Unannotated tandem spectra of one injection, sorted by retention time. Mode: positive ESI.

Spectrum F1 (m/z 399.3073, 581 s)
│ Ion m/z │ height [%] │
│ 42.9040 │ 57 │
│ 57.0697 │ 100 │
│ 200.9730 │ 7 │
│ 399.3077 │ 48 │

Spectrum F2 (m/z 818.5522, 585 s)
│ Ion m/z │ height [%] │
│ 60.0434 │ 39 │
│ 102.0900 │ 100 │
│ 102.1397 │ 3 │
│ 338.2720 │ 11 │
│ 346.1153 │ 3 │
│ 571.4648 │ 3 │
│ 587.4615 │ 5 │
│ 603.9048 │ 3 │
│ 605.4806 │ 19 │
│ 696.3082 │ 5 │
│ 755.4292 │ 3 │
│ 755.8334 │ 3 │
│ 801.0374 │ 5 │
│ 818.5496 │ 57 │

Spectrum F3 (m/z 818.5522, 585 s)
│ Ion m/z │ height [%] │
│ 60.0432 │ 58 │
│ 60.0842 │ 4 │
│ 61.0475 │ 7 │
│ 74.0965 │ 3 │
│ 102.0901 │ 100 │
│ 103.0931 │ 13 │
│ 104.0920 │ 5 │
│ 546.7286 │ 5 │
│ 586.4530 │ 3 │
│ 587.4586 │ 14 │
│ 589.4385 │ 3 │
│ 677.4580 │ 3 │
│ 807.0080 │ 8 │
│ 807.0417 │ 3 │

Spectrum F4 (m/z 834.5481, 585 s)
│ Ion m/z │ height [%] │
│ 88.0738 │ 41 │
│ 88.0922 │ 7 │
│ 102.0904 │ 15 │
│ 349.3452 │ 11 │
│ 589.4482 │ 15 │
│ 636.2130 │ 9 │
│ 640.3425 │ 9 │
│ 640.3686 │ 5 │
│ 707.4867 │ 9 │
│ 715.4537 │ 23 │
│ 733.4689 │ 18 │
│ 789.7902 │ 20 │
│ 829.3127 │ 12 │
│ 834.5458 │ 100 │

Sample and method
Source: Thapsia garganica
Preparation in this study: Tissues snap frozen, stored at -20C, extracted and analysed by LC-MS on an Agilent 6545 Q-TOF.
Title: Thapsia Chemical Defense
MassIVE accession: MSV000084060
